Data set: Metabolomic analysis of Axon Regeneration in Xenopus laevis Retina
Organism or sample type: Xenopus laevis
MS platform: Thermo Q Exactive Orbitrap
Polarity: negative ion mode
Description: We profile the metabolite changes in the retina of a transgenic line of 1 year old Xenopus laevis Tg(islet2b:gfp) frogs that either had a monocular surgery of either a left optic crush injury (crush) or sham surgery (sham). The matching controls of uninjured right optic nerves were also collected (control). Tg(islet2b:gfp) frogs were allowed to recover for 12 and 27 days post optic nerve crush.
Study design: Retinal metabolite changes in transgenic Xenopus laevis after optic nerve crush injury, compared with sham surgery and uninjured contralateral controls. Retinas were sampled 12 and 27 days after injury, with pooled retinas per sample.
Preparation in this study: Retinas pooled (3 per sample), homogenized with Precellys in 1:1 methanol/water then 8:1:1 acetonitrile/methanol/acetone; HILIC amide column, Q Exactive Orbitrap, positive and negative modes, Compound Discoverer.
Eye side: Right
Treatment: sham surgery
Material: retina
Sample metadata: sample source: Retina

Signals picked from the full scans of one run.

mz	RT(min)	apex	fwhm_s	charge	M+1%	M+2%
68.9944	3.76	8.4e4	25	-	-	-
161.8417	3.76	8.3e4	10	-	-	-
232.1091	3.76	7.9e4	10	-	-	-
135.9701	3.76	6.5e4	3	-	-	-
260.1408	3.76	6.0e4	10	1	21	-
176.8167	3.76	5.4e4	10	-	-	-
146.9378	3.76	5.4e4	10	-	-	-
222.0802	3.76	5.3e4	10	-	-	-
209.8335	3.76	4.8e4	12	-	-	-
142.8958	3.76	4.6e4	10	-	-	-
259.8166	3.76	4.6e4	9	-	-	-
236.0959	3.76	4.4e4	12	-	-	-
314.1127	3.76	3.2e4	10	-	-	-
293.0897	3.76	3.2e4	9	-	-	-
284.0811	3.76	2.9e4	10	-	-	-
219.0906	3.76	2.7e4	10	-	-	-
225.8972	3.76	2.5e4	7	-	-	-
277.1309	3.76	2.3e4	12	-	-	-
224.0773	3.76	2.2e4	8	-	-	-
252.1089	3.76	1.9e4	10	-	-	-
180.8130	3.76	1.9e4	12	-	-	-
188.8609	3.76	1.7e4	9	-	-	-
188.9326	3.76	1.6e4	9	-	-	-
179.8413	3.76	1.6e4	8	-	-	-
204.9437	3.76	1.5e4	12	-	-	-
224.8267	3.76	1.5e4	10	-	-	-
408.1797	3.76	1.5e4	8	-	-	-
143.8643	3.76	1.4e4	9	-	-	-
504.7115	3.76	1.1e4	12	-	-	-
87.7192	3.76	1.0e4	10	-	-	-
156.8767	3.76	1.0e4	15	-	-	-
129.0184	3.76	9.5e3	12	-	-	-
301.1002	3.76	8.5e3	7	-	-	-
257.9193	3.76	8.4e3	6	-	-	-
207.9182	3.76	7.5e3	6	-	-	-
345.9828	3.76	6.5e3	9	-	-	-
789.4710	3.82	7.4e3	9	-	-	-
138.8592	3.83	1.0e5	7	-	-	-
226.9783	3.83	5.1e3	5	-	-	-
227.8942	3.85	5.4e3	13	-	-	-
432.0967	3.85	5.4e3	7	-	-	-
181.8601	3.85	5.0e3	6	-	-	-
195.8157	3.90	8.2e3	8	-	-	-
187.8610	3.92	6.1e4	3	-	-	-
368.0843	3.92	1.6e4	7	-	-	-
595.3258	3.92	9.3e3	13	-	-	-
248.8024	3.92	6.6e3	13	-	-	-
179.9021	3.94	8.2e4	6	-	-	-
139.0010	3.94	7.9e4	7	-	-	-
224.8034	3.94	6.9e4	6	-	-	-
146.9377	3.94	6.2e4	6	-	-	-
219.8551	3.94	5.9e4	5	-	-	-
182.8962	3.94	5.1e4	6	-	-	-
132.8694	3.94	5.0e4	5	-	-	-
221.8522	3.94	5.0e4	5	-	-	-
132.8689	3.94	4.9e4	6	-	-	-
105.9593	3.94	4.6e4	6	-	-	-
206.0125	3.94	4.1e4	7	-	-	-
164.0040	3.94	4.0e4	6	-	-	-
126.8800	3.94	2.6e4	4	-	-	-
157.8622	3.94	2.4e4	3	-	-	-
258.9161	3.94	2.4e4	5	-	-	-
263.1152	3.94	2.0e4	6	-	-	-
121.0033	3.94	2.0e4	7	-	-	-
179.8412	3.94	2.0e4	7	-	-	-
222.8297	3.94	1.9e4	5	-	-	-
213.8026	3.94	1.9e4	4	-	-	-
220.8141	3.94	1.9e4	7	-	-	-
223.8493	3.94	1.8e4	7	-	-	-
257.0468	3.94	1.6e4	7	-	-	-
108.9008	3.94	1.4e4	6	-	-	-
238.0931	3.94	1.3e4	7	-	-	-
158.0715	3.94	1.2e4	6	-	-	-
87.7153	3.94	1.2e4	10	-	-	-
395.1760	3.94	1.2e4	10	-	-	-
203.8440	3.94	1.1e4	5	-	-	-
302.0286	3.94	1.1e4	8	-	-	-
146.9075	3.94	1.0e4	12	-	-	-
789.4336	3.94	1.0e4	9	-	-	-
211.8305	3.94	9.9e3	8	-	-	-
216.8768	3.94	9.1e3	8	-	-	-
311.9560	3.94	9.0e3	6	-	-	-
94.9239	3.94	8.8e3	13	-	-	-
411.6533	3.94	8.7e3	6	-	-	-
131.0350	3.94	8.7e3	7	-	-	-
217.8654	3.94	8.3e3	16	-	-	-
484.2644	3.94	8.3e3	18	-	-	-
299.1000	3.94	7.4e3	10	-	-	-
128.9586	3.96	1.1e5	4	-	-	-
232.1091	3.96	1.0e5	4	1	10	-
159.8687	3.96	9.0e4	6	-	-	-
148.0065	3.96	9.0e4	6	-	-	-
186.0014	3.96	8.9e4	5	-	-	-
125.8992	3.96	8.7e4	6	1	10	45
135.9700	3.96	8.4e4	5	-	-	-
191.8546	3.96	8.4e4	4	-	-	-
180.9725	3.96	8.0e4	4	-	-	-
260.1407	3.96	7.6e4	4	-	-	-
172.8672	3.96	7.5e4	4	-	-	-
178.8149	3.96	7.1e4	6	-	-	-
